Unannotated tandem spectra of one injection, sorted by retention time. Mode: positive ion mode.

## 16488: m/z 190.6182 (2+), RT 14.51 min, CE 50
strong (>30%): 84.0807 110.0712 156.0767
medium (5-30%): 228.4177 86.0965 56.0495

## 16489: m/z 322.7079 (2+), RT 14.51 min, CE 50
strong (>30%): 84.0807
medium (5-30%): 228.4182 86.0965 70.0653 72.0809 516.3144 129.1023 84.0444 175.1198 201.1256

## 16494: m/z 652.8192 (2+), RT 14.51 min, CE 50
strong (>30%): 228.4030 228.4356
medium (5-30%): 246.1024

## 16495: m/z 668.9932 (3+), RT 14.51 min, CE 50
strong (>30%): 647.6609 647.9941 228.4282 198.0934 187.1087 328.7934
medium (5-30%): 285.1585 286.9193

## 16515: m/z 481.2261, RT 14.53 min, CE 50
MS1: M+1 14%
strong (>30%): 72.0807 115.0867 270.7020 123.8937 475.1719 169.0443 129.0662

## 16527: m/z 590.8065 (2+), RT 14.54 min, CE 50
strong (>30%): 228.4237
medium (5-30%): 301.1866 448.8163 127.0869 250.9731 311.4079

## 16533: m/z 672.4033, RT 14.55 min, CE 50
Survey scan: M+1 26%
strong (>30%): 210.9752 85.9163 82.9551 376.9725

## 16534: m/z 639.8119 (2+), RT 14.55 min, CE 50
strong (>30%): 228.4034 228.4361 639.8117
medium (5-30%): 230.4306 199.8218 240.1849 326.0679 375.2411 582.2962 200.0028

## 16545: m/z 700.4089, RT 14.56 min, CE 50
strong (>30%): 304.1631 86.0600 84.0809 129.1035 421.3304 291.9242

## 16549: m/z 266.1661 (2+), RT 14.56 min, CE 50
strong (>30%): 84.0807 70.0649 228.4048 110.0711
medium (5-30%): 228.4369 129.1023 112.0872 130.0858 69.0698 157.1087 86.0964 225.1710 242.1976 67.0541 60.0555 131.8260 57.0078 391.0972

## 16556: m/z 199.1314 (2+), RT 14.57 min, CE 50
strong (>30%): 84.0806 110.0711 156.0766
medium (5-30%): 86.0965 70.0286 116.0337 56.0494 228.4288 85.0839 67.0540 228.4050
weak (<5%): 72.0807 83.0607 269.1606

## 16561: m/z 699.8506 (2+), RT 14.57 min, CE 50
strong (>30%): 228.4243 304.1605 215.2869
medium (5-30%): 205.1684 464.3813

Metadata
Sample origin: Escherichia coli
Mass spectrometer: Thermo Orbitrap Exploris 240
Time: 4 h
Strain: clinical isolate
Material: culture supernatant
Dose: 4x MIC
Dataset: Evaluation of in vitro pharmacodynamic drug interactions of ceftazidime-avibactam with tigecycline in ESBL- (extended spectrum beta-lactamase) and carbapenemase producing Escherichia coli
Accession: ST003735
